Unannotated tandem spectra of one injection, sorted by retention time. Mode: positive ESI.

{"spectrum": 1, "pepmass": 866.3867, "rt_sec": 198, "data": [[136.0780,175],[185.0955,51],[205.1014,77],[224.1073,53],[242.1189,114],[259.1453,33],[285.1620,82],[313.1575,331],[314.1602,49],[350.1424,77],[420.1969,34],[447.1968,31],[499.2354,59],[517.2516,999],[518.2547,284],[519.2568,49],[591.2534,33],[634.2973,40],[662.2922,167],[663.2954,62],[680.3179,107],[681.3215,43],[866.3859,140]]}

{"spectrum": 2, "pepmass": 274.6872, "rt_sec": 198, "data": [[70.0658,270],[86.0980,999],[95.0614,131],[103.0588,97],[112.0880,382],[115.0906,188],[116.0730,131],[120.0835,418],[130.1000,144],[143.0853,140],[156.1142,228],[157.1109,94],[158.0940,154],[166.0882,84],[175.1225,920],[183.1527,108],[185.1070,268],[194.1226,98],[200.1139,92],[211.1501,84],[229.1590,88],[246.1211,101],[253.1708,582],[262.1599,142],[263.1441,261],[270.1987,85],[271.1823,156],[273.1730,122]]}

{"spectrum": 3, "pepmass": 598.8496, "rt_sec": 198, "data": [[70.0662,215],[84.0459,128],[84.0818,133],[86.0978,153],[101.0717,102],[110.0722,380],[129.1046,999],[130.0515,667],[136.0774,226],[147.0786,621],[169.1362,122],[183.1538,180],[197.1333,113],[198.1277,200],[216.1382,402],[226.1226,386],[233.1329,115],[235.1232,103],[247.1138,133],[297.1987,198],[315.2098,349],[354.2207,141],[356.2001,103],[369.2577,179],[425.2628,163],[428.2983,233],[497.2573,160],[524.3307,139]]}

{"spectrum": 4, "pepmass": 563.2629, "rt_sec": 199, "data": [[120.0828,999],[121.0861,91],[136.0780,822],[137.0814,79],[165.0582,42],[182.0851,148],[207.1170,687],[208.1205,88],[235.1126,252],[236.1158,40],[283.1499,104],[329.1567,310],[330.1602,62]]}

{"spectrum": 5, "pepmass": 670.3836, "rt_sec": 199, "data": [[70.0667,253],[84.0460,254],[101.0725,314],[105.0673,234],[129.1046,649],[183.1530,261],[198.1278,320],[200.1073,999],[201.0918,992],[216.1031,710],[216.1393,589],[218.1182,459],[226.1236,810],[303.1366,272],[354.2217,659],[370.7275,409],[425.2614,478],[431.2344,236],[497.2578,281],[512.2938,237],[524.3300,397],[530.3055,717],[531.3077,207],[627.3587,252],[632.3881,444],[632.8888,356],[643.3912,845],[644.3945,295]]}

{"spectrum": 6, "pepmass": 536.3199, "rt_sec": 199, "data": [[84.0456,44],[86.0979,543],[87.1009,40],[101.0721,48],[129.1043,52],[131.1202,973],[132.1045,143],[132.1222,70],[136.0781,952],[137.0815,102],[152.1102,46],[197.1329,91],[208.1010,266],[214.1597,160],[225.1282,331],[226.1308,53],[242.1550,999],[243.1582,145],[246.1288,123],[247.1131,227],[264.1393,150],[274.1238,65],[292.1366,52],[295.1722,436],[296.1752,78],[405.2221,234],[406.2217,74],[423.2299,42]]}

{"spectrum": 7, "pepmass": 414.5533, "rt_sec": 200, "data": [[70.0673,133],[84.0456,116],[84.0823,402],[86.0984,286],[101.0713,107],[110.0731,371],[119.0516,128],[120.0822,350],[123.0467,130],[129.1056,920],[130.1080,100],[136.0786,999],[137.0827,91],[165.0591,276],[181.0653,92],[181.1391,86],[182.0859,176],[183.1544,210],[197.1698,213],[200.1442,91],[214.1937,101],[217.0886,109],[226.1228,113],[235.1266,120],[247.1120,146],[253.1738,92],[254.1537,119],[263.1447,203]]}

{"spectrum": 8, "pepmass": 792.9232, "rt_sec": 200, "data": [[120.0823,248],[129.1048,439],[132.1030,301],[136.0781,282],[200.1062,646],[207.1179,332],[229.1054,280],[235.1131,613],[240.1395,314],[243.1146,805],[243.1366,602],[245.1183,999],[257.1656,318],[328.1691,497],[371.2017,469],[372.1597,417],[382.1838,470],[389.2117,275],[399.2061,296],[486.2310,299],[503.2583,383],[528.2531,258],[585.3115,988],[586.3155,292],[659.3517,268],[663.3510,256],[784.4101,255],[792.9236,507]]}

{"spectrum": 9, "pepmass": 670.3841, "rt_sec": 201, "data": [[70.0665,309],[84.0462,299],[101.0729,334],[105.0676,269],[129.1045,809],[169.1376,229],[183.1534,263],[198.1284,353],[200.1076,949],[201.0915,999],[216.1024,769],[216.1389,624],[218.1177,414],[226.1234,922],[303.1374,267],[354.2215,617],[370.7271,369],[425.2614,497],[431.2356,228],[497.2572,279],[512.2953,254],[524.3310,358],[530.3055,687],[627.3618,269],[632.3879,405],[632.8894,296],[643.3921,805],[644.3948,272]]}

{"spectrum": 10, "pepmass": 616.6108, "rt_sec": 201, "data": [[70.0666,162],[84.0465,160],[84.0818,136],[101.0729,153],[129.1043,999],[169.1371,194],[183.1527,205],[198.1293,215],[200.1075,364],[201.0909,384],[211.1496,118],[216.1392,627],[218.1199,134],[226.1230,446],[233.1335,126],[240.1397,116],[256.1711,150],[297.1988,239],[315.2103,373],[354.2218,240],[369.2577,212],[425.2604,239],[428.2962,329],[497.2578,189],[524.3320,222],[524.8418,128],[525.3421,185],[574.3757,163]]}

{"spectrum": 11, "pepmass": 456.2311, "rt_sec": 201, "data": [[70.0664,164],[84.0466,64],[84.0828,114],[102.0571,99],[104.0538,107],[120.0832,168],[122.0620,98],[129.1046,999],[130.1069,58],[136.0786,147],[140.0724,97],[167.0850,841],[168.0879,84],[185.0961,635],[186.0988,76],[217.1375,373],[218.1410,64],[226.1600,652],[227.1619,78],[233.1007,383],[244.1709,80],[245.1333,153],[293.1560,99],[310.1830,362],[311.1877,80],[326.1860,81],[407.2386,442],[408.2411,99]]}

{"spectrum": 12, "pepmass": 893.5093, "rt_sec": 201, "data": [[129.1049,322],[198.1275,104],[200.1078,99],[216.1032,335],[216.1384,284],[218.1191,115],[226.1251,213],[233.1364,101],[303.1377,135],[354.2229,327],[425.2595,151],[428.2596,100],[431.2354,107],[512.2992,102],[524.3303,196],[530.3034,280],[632.3894,361],[632.8870,313],[633.3909,153],[643.3925,350],[644.3942,118],[667.9217,115],[681.9241,489],[682.4225,277],[682.9241,132],[839.5209,280],[840.5180,151],[893.5065,999]]}

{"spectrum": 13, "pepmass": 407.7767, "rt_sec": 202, "data": [[84.0452,94],[84.0823,207],[86.0977,337],[101.0724,57],[110.0729,82],[112.0890,61],[115.0881,115],[119.0515,62],[120.0828,853],[121.0858,79],[129.1044,656],[132.1038,176],[136.0781,999],[165.1048,215],[186.0947,91],[193.1389,99],[196.1489,70],[197.1320,126],[204.1373,56],[224.1432,57],[225.1737,86],[242.0884,105],[242.1561,96],[243.1395,98],[249.1647,145],[253.1721,142],[270.1971,77],[276.1354,55]]}

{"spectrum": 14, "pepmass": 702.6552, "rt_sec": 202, "data": [[70.0666,137],[84.0462,119],[129.1049,254],[130.0522,886],[147.0794,999],[169.1371,106],[173.1324,717],[183.1535,151],[198.1286,141],[201.1279,312],[216.1031,145],[216.1390,134],[226.1241,415],[233.1339,97],[337.1956,92],[354.2224,340],[356.2010,97],[357.2216,116],[425.2616,268],[470.7881,124],[480.2322,114],[497.2589,91],[503.2575,116],[524.3318,218],[530.3066,95],[621.3860,97],[631.3558,108],[643.3919,114]]}

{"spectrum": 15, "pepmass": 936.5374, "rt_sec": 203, "data": [[129.1049,78],[147.0791,63],[173.1323,153],[201.1278,112],[216.1035,42],[226.1240,137],[354.2219,226],[357.2231,66],[425.2615,94],[503.2576,43],[515.2950,81],[524.3319,126],[525.3338,45],[622.8231,49],[730.4269,113],[732.4500,248],[732.9513,190],[733.4534,91],[767.9872,43],[781.9847,291],[782.4868,249],[782.9869,121],[783.4890,53],[843.5138,126],[844.5175,59],[884.4853,69],[884.9846,58],[936.5374,999]]}

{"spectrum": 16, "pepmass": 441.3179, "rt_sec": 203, "data": [[70.0671,157],[84.0817,40],[86.0987,147],[110.0750,34],[120.0835,146],[129.1046,156],[136.0774,105],[147.0468,38],[166.0915,43],[183.1532,999],[184.1561,78],[199.1851,76],[211.1494,392],[212.1522,49],[231.1754,108],[324.2367,38]]}

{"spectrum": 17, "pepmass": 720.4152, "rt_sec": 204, "data": [[70.0668,167],[84.0462,217],[101.0729,275],[129.1047,344],[169.1371,158],[173.1323,999],[183.1535,166],[198.1287,190],[200.1078,825],[201.0919,820],[201.1276,429],[216.1032,196],[216.1392,183],[218.1187,446],[226.1238,589],[337.1957,152],[354.2224,549],[356.2023,128],[425.2615,389],[470.7885,211],[503.2596,160],[524.3312,348],[621.3866,131],[628.3033,129],[631.3561,162],[643.3917,167],[706.3776,212],[706.8784,165]]}

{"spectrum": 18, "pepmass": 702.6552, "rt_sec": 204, "data": [[70.0667,140],[84.0461,124],[86.0984,145],[101.0730,116],[115.0887,103],[129.1046,420],[130.0524,909],[147.0797,999],[169.1368,148],[173.1323,799],[183.1531,159],[197.1328,120],[198.1281,180],[201.1283,327],[216.1035,168],[216.1387,145],[226.1236,400],[240.1382,102],[354.2219,354],[356.2026,114],[425.2619,248],[470.7885,116],[480.2312,102],[503.2570,108],[524.3307,233],[621.3856,113],[631.3569,107],[643.3918,109]]}

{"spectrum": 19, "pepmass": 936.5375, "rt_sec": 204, "data": [[129.1048,164],[147.0792,141],[173.1325,236],[201.1281,189],[216.1039,99],[216.1395,112],[226.1245,261],[337.1938,81],[354.2220,349],[357.2229,147],[425.2593,165],[503.2562,86],[524.3322,220],[525.3319,92],[622.8251,82],[730.4274,235],[731.4290,83],[732.4509,335],[732.9521,243],[733.4526,105],[781.9851,460],[782.4850,363],[782.9830,154],[843.5121,263],[844.5222,101],[884.4862,82],[885.4875,89],[936.5366,999]]}

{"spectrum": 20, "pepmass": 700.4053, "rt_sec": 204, "data": [[84.0462,148],[86.0985,206],[101.0732,159],[129.1044,434],[130.0522,880],[147.0791,999],[169.1371,206],[173.1319,781],[183.1540,160],[197.1323,114],[198.1286,177],[201.1284,369],[216.1033,188],[216.1393,178],[226.1234,461],[233.1324,120],[239.1557,102],[240.1391,129],[337.1957,114],[354.2223,341],[356.2018,124],[357.2209,134],[425.2610,277],[470.7872,117],[503.2560,111],[524.3306,233],[621.3842,113],[643.3934,139]]}

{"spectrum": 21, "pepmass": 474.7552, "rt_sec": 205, "data": [[70.0675,177],[84.0454,280],[86.0976,835],[102.0569,313],[110.0729,584],[115.0873,187],[120.0835,999],[121.0863,191],[129.1045,657],[136.0789,203],[157.1367,913],[166.0895,388],[183.1181,210],[183.1530,177],[185.1334,365],[197.1325,179],[216.0998,290],[226.0860,201],[226.1241,232],[228.1384,330],[230.1195,400],[231.1277,563],[243.1399,204],[244.0970,469],[246.1698,184],[299.1781,321],[357.1838,188],[428.2248,178]]}

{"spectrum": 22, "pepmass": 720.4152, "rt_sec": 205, "data": [[70.0667,201],[84.0461,235],[86.0981,148],[101.0729,277],[129.1048,336],[169.1379,166],[173.1324,999],[183.1532,165],[198.1289,186],[200.1076,796],[201.0918,770],[201.1277,396],[216.1028,209],[216.1390,157],[218.1185,406],[226.1241,568],[337.1957,135],[354.2224,513],[356.2022,139],[425.2619,399],[470.7878,191],[480.2327,135],[503.2589,156],[524.3316,335],[631.3564,155],[643.3921,157],[706.3777,206],[706.8794,166]]}

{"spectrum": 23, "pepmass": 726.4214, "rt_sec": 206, "data": [[70.0664,154],[86.0976,150],[129.1052,284],[130.0524,479],[147.0794,632],[169.1374,999],[173.1327,237],[183.1522,194],[185.1689,891],[197.1329,490],[198.1302,199],[211.1488,150],[213.1649,453],[226.1244,642],[233.1328,236],[310.2193,146],[354.2224,493],[356.2026,190],[357.2200,229],[425.2611,597],[426.2648,154],[492.7597,140],[496.3368,182],[524.3320,521],[525.3343,164],[621.3851,235],[706.8779,142],[720.4595,153]]}

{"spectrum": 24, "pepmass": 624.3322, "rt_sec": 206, "data": [[84.0459,44],[86.0979,72],[101.0727,48],[110.0731,48],[129.1051,31],[132.1045,113],[173.1321,51],[199.0756,31],[217.0866,132],[217.1383,53],[219.1391,134],[245.0822,186],[245.1334,49],[316.1722,41],[358.1696,52],[478.0008,34],[490.2567,37],[540.0183,107],[558.0276,31],[598.3245,35],[612.3183,32],[622.0432,999]]}

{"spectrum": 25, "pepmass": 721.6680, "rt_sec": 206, "data": [[70.0665,188],[84.0463,216],[86.0982,139],[101.0730,284],[129.1051,411],[169.1373,186],[173.1323,999],[183.1533,174],[198.1289,195],[200.1077,752],[201.0920,752],[201.1274,404],[216.1035,201],[216.1398,179],[218.1183,400],[226.1239,607],[337.1951,135],[354.2225,541],[356.2022,160],[425.2615,411],[470.7885,206],[503.2578,143],[524.3320,344],[621.3860,153],[631.3570,147],[643.3914,159],[706.3774,206],[706.8796,151]]}

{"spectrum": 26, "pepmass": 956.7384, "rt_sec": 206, "data": [[129.1047,216],[173.1324,390],[197.1336,189],[201.1277,313],[215.1439,829],[218.1187,206],[226.1240,400],[243.1397,999],[354.2226,569],[425.2603,264],[503.2603,221],[524.3298,375],[631.3536,135],[730.4258,279],[732.4497,666],[732.9512,445],[733.4557,189],[767.9882,147],[781.9850,852],[782.4863,606],[782.9880,235],[843.5137,387],[920.0023,142],[920.5055,142],[951.9882,170],[952.2332,200],[952.4861,153],[956.7371,536]]}

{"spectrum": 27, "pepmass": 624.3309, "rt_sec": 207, "data": [[132.1039,39],[217.0860,42],[219.1381,38],[245.0810,62],[477.9978,42],[540.0169,116],[558.0271,35],[622.0421,999]]}

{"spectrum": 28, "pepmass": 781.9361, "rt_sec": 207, "data": [[86.0978,314],[129.1051,265],[136.0779,870],[181.1009,530],[229.0981,325],[239.1550,313],[240.1389,371],[243.1132,380],[257.1658,320],[268.1716,361],[276.1405,434],[277.1248,480],[292.1354,999],[294.1504,416],[357.1599,304],[381.2584,454],[391.1698,217],[408.1973,253],[420.1977,501],[505.2149,221],[522.2416,242],[635.3607,267],[699.3965,315],[699.8973,294],[744.4172,244],[773.4232,283],[773.9238,252],[781.9365,550]]}

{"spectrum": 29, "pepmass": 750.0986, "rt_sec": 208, "data": [[70.0662,120],[86.0980,141],[101.0719,128],[169.1369,855],[185.1684,999],[186.1716,127],[197.1323,506],[198.1295,173],[200.1069,533],[201.0911,506],[213.1640,486],[218.1182,390],[226.1232,566],[233.1335,146],[310.2185,210],[354.2214,496],[356.2021,166],[407.2489,120],[425.2601,498],[428.2589,150],[496.3352,145],[524.3300,543],[525.3342,164],[621.3856,221],[679.3799,121],[706.3754,184],[706.8773,149],[720.4563,203]]}

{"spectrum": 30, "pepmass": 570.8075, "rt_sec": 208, "data": [[70.0665,134],[101.0731,99],[110.0729,314],[120.0827,112],[129.1046,221],[136.0785,999],[137.0821,94],[155.0842,235],[183.1527,133],[185.1684,221],[200.1445,95],[213.1649,124],[217.1377,826],[218.1410,113],[235.1494,458],[245.1324,244],[252.1384,121],[263.1428,116],[270.1258,556],[317.6759,259],[337.2307,254],[341.2258,218],[365.2258,158],[439.7396,129],[474.2926,98],[480.2688,103],[502.2883,185],[537.2881,171]]}

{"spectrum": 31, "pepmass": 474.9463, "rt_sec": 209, "data": [[70.0664,73],[84.0452,135],[84.0816,113],[86.0975,135],[120.0821,999],[121.0849,96],[129.1036,605],[130.0515,669],[130.1069,53],[136.0772,356],[147.0783,453],[152.1461,57],[181.1346,65],[183.1517,175],[200.1434,52],[201.1267,59],[207.1158,140],[209.0948,56],[226.1217,136],[229.1206,53],[235.1111,59],[244.1332,186],[247.1470,51],[249.1631,57],[313.1550,64],[331.1662,74],[426.2417,51],[444.2568,114]]}

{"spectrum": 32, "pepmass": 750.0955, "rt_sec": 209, "data": [[70.0667,160],[86.0970,190],[101.0723,160],[129.1027,166],[169.1362,857],[183.1523,133],[185.1678,999],[197.1312,546],[198.1309,212],[200.1066,495],[201.0907,480],[213.1625,533],[218.1167,430],[226.1217,586],[233.1320,132],[240.1404,122],[310.2172,222],[354.2192,467],[356.1995,157],[425.2577,482],[496.3351,143],[524.3271,561],[525.3282,145],[621.3793,219],[679.0411,128],[706.3709,232],[706.8750,176],[720.4528,203]]}

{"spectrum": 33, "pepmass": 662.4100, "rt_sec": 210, "data": [[86.0969,44],[110.0727,21],[120.0825,59],[129.1039,35],[136.0767,26],[141.1029,25],[159.0937,54],[169.1002,29],[200.1417,171],[201.1438,23],[217.1384,20],[227.1061,35],[228.1378,146],[229.1242,26],[235.1094,21],[253.1700,41],[305.1656,52],[341.2230,44],[344.1858,64],[345.1902,21],[418.2486,32],[497.3287,32],[498.3280,24],[515.3374,211],[516.3430,58],[645.3867,41],[659.3505,24],[662.4086,999]]}

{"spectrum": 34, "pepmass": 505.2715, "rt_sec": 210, "data": [[70.0658,147],[86.0968,89],[102.0559,31],[120.0813,96],[136.0766,34],[166.0878,176],[197.1307,70],[199.1098,999],[200.1130,120],[215.1415,257],[216.1446,39],[227.1051,934],[228.1082,109],[243.1366,80],[279.1735,138],[340.1912,147],[505.2708,86]]}

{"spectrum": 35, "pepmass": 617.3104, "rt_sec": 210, "data": [[86.0972,368],[101.0718,297],[102.0555,263],[120.0816,408],[132.1030,688],[169.1352,970],[173.1293,262],[197.1306,810],[199.0735,193],[215.1418,198],[216.0999,481],[217.1356,417],[219.1359,779],[226.1218,188],[243.1378,232],[245.1306,384],[258.1116,216],[326.1747,999],[327.1745,363],[328.1702,394],[329.1807,189],[346.1802,325],[371.1964,430],[423.2293,264],[475.2242,357],[540.0103,210],[549.9873,188],[570.2977,301]]}

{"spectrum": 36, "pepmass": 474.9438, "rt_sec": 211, "data": [[70.0653,182],[84.0454,100],[84.0815,198],[86.0973,142],[110.0719,127],[120.0811,999],[121.0804,99],[129.1029,844],[130.0504,776],[130.1060,75],[136.0773,502],[147.0773,335],[163.0774,62],[183.1492,138],[197.0650,108],[197.1643,65],[199.1828,61],[200.1430,74],[207.1158,134],[209.0904,69],[226.1190,100],[231.1265,69],[244.1303,188],[247.1465,56],[331.1652,65],[332.1241,55],[357.2185,59],[444.2521,78]]}

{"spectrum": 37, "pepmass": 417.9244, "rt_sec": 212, "data": [[70.0657,186],[84.0811,162],[86.0968,141],[112.0867,99],[129.1027,843],[130.1054,73],[136.0760,999],[137.0786,96],[181.1350,75],[183.1504,311],[188.0716,186],[205.0983,95],[210.1617,89],[212.1419,83],[230.1515,401],[233.1294,183],[235.1454,160],[239.1521,309],[254.1517,143],[256.1686,217],[261.1257,96],[270.1833,80],[275.1517,171],[295.1686,81],[311.2111,144],[321.1590,98],[329.2211,291],[369.2524,98]]}

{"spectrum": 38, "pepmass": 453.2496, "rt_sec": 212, "data": [[86.0965,526],[87.0557,270],[88.0397,287],[102.0549,474],[112.0871,194],[120.0807,333],[139.0503,215],[157.0620,538],[166.0874,227],[171.0772,295],[175.1197,395],[181.0619,367],[183.1143,198],[185.0567,197],[199.0732,443],[200.1411,608],[216.0992,687],[226.0845,337],[227.0688,280],[228.1361,278],[244.0950,440],[253.1680,595],[288.2056,601],[305.1630,688],[322.1899,999],[401.2921,243],[435.2754,909],[436.2783,261]]}

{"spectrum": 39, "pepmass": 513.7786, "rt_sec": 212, "data": [[70.0657,105],[86.0965,60],[110.0715,202],[120.0813,100],[127.0865,60],[129.1024,58],[136.0764,999],[137.0794,128],[155.0824,327],[156.0780,685],[157.0817,49],[183.1504,202],[217.1351,431],[218.1384,73],[235.1458,268],[236.1487,44],[240.1728,61],[245.1304,142],[252.1360,138],[263.1412,47],[269.1639,80],[337.2265,324],[338.2296,66],[365.2218,161],[366.2191,180],[382.7122,42],[423.2390,198],[424.2433,58]]}

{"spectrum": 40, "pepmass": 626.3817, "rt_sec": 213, "data": [[70.0655,106],[84.0813,117],[86.0971,136],[110.0710,98],[129.1026,999],[130.1063,90],[136.0758,205],[156.0775,96],[183.1513,90],[185.1666,98],[212.1399,117],[226.1205,88],[227.1037,100],[230.1510,609],[231.1547,96],[233.1298,201],[256.1677,209],[261.1259,184],[311.2098,153],[329.2223,460],[330.2217,100],[369.2521,149],[442.3053,150],[499.2701,110],[516.2944,88],[623.0367,791],[624.0376,194],[626.3783,91]]}

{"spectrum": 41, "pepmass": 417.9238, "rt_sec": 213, "data": [[70.0657,239],[84.0813,219],[86.0966,185],[112.0877,110],[115.0873,68],[129.1025,770],[136.0765,999],[137.0797,96],[159.0922,131],[183.1504,229],[185.1034,70],[185.1661,69],[188.0715,145],[210.1607,82],[230.1510,283],[233.1293,190],[235.1458,139],[239.1518,249],[253.1685,82],[254.1522,139],[256.1707,136],[263.1407,76],[275.1535,125],[294.1841,65],[311.2099,111],[321.1571,90],[329.2204,222],[338.1861,71]]}

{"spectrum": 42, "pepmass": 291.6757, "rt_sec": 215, "data": [[70.0655,63],[86.0964,61],[103.0546,109],[112.0874,113],[115.0865,45],[120.0810,999],[121.0846,84],[138.0668,30],[143.0818,30],[166.0867,37],[183.1491,35],[185.1038,114],[194.1184,87],[211.1450,61],[253.1674,355],[254.1703,41],[259.1558,84],[270.1938,40]]}

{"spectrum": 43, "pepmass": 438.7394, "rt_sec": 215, "data": [[70.0657,52],[84.0812,135],[86.0968,35],[104.0529,41],[129.1026,89],[130.0650,76],[132.0806,87],[136.0754,34],[144.0807,86],[146.0601,302],[147.0639,32],[159.0923,299],[160.0945,43],[170.0611,61],[181.1343,93],[183.1503,95],[185.0930,33],[185.1293,34],[186.1253,36],[188.0714,999],[189.0746,117],[205.0993,141],[211.1450,39],[212.1413,43],[230.1518,37],[331.1994,51],[374.2419,51],[386.2423,87]]}

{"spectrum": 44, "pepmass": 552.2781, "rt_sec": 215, "data": [[84.0444,32],[101.0712,58],[119.0492,34],[136.0760,999],[137.0793,98],[141.0663,40],[165.0555,132],[182.0819,168],[183.1503,256],[197.1299,32],[211.1455,140],[230.1147,37],[247.1087,90],[268.1674,156],[292.1312,105],[293.1161,135],[299.1411,536],[300.1442,105],[310.1409,32],[327.1363,279],[328.1401,66],[351.2056,131],[369.2157,64],[426.2056,48],[497.2747,33]]}

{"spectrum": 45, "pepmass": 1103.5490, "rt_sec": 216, "data": [[268.1673,46],[299.1415,51],[327.1365,103],[351.2058,31],[369.2162,75],[426.2050,61],[497.2754,92],[636.3439,36],[660.3398,71],[661.3339,39],[678.3506,999],[679.3535,357],[680.3566,82],[693.3660,32],[777.4193,89],[778.4226,36],[794.4135,53],[922.4737,44],[1103.5496,403]]}

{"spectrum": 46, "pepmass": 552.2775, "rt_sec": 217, "data": [[70.0654,31],[84.0442,49],[101.0714,58],[119.0498,41],[136.0758,999],[137.0787,90],[141.0654,37],[165.0547,129],[182.0817,175],[183.1502,243],[184.1534,30],[197.1291,34],[211.1450,121],[230.1157,32],[247.1086,96],[268.1670,154],[269.1264,38],[292.1309,101],[293.1151,130],[299.1407,518],[300.1440,90],[327.1364,236],[328.1385,57],[351.2046,116],[369.2156,55],[426.2049,44],[497.2740,34]]}

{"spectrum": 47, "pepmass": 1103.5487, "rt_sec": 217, "data": [[183.1499,36],[268.1669,61],[299.1413,57],[310.1414,32],[327.1360,125],[351.2035,33],[369.2156,88],[426.2053,61],[479.2639,31],[497.2740,94],[523.2587,40],[636.3422,38],[660.3376,73],[661.3318,36],[678.3494,999],[679.3526,353],[680.3546,74],[693.3669,31],[777.4175,80],[778.4199,39],[794.4107,51],[922.4717,39],[1103.5465,332]]}

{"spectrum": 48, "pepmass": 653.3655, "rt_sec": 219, "data": [[70.0649,34],[136.0755,263],[229.1553,999],[230.1581,106],[299.1399,542],[300.1435,92],[327.1346,335],[328.1382,65],[328.2247,65],[426.2035,31]]}

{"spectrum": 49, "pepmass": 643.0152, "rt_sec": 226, "data": [[86.0945,184],[101.0687,119],[127.0839,95],[129.0992,172],[136.0728,999],[155.0785,322],[175.1155,193],[181.0940,119],[183.1453,305],[211.1399,166],[240.1661,134],[249.1555,570],[250.1572,122],[266.1094,156],[268.1605,237],[277.1500,180],[292.1234,121],[310.2071,113],[339.2339,109],[351.1961,298],[367.2289,87],[379.1921,133],[399.1599,89],[405.2055,95],[464.7458,241],[465.2464,126],[478.2599,87],[530.3318,237]]}

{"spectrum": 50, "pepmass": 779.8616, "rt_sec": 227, "data": [[70.0639,69],[120.0780,118],[136.0727,335],[157.0945,143],[166.0832,118],[183.1456,100],[185.0883,262],[211.1401,82],[233.1603,106],[235.1399,278],[236.1426,47],[253.1142,229],[261.1554,125],[263.1358,121],[268.1604,76],[292.1243,52],[332.1563,70],[350.1653,999],[351.1690,222],[360.1856,48],[369.2078,86],[392.2464,70],[421.2010,86],[479.2524,45],[497.2637,132],[498.2658,47],[632.3314,40],[660.3235,71]]}

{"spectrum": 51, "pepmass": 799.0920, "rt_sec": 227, "data": [[70.0637,56],[86.0946,70],[120.0781,181],[129.0997,59],[166.0826,209],[169.1306,197],[185.1614,233],[197.1252,135],[213.1558,143],[226.1146,150],[233.1249,259],[233.1613,147],[237.1195,124],[261.1185,150],[261.1563,208],[279.1293,999],[280.1316,128],[310.2091,83],[347.1668,52],[354.2087,105],[358.2067,109],[414.2291,290],[425.2449,111],[442.1887,80],[524.3104,117],[539.2428,230],[540.2452,102],[720.4286,53]]}

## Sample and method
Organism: Mus musculus
MS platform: impact
Preparation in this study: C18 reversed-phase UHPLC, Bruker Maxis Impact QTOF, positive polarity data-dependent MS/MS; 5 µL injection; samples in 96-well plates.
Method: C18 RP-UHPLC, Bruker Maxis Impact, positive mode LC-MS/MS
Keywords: GNPS, Metabolomics, mus musculus
Repository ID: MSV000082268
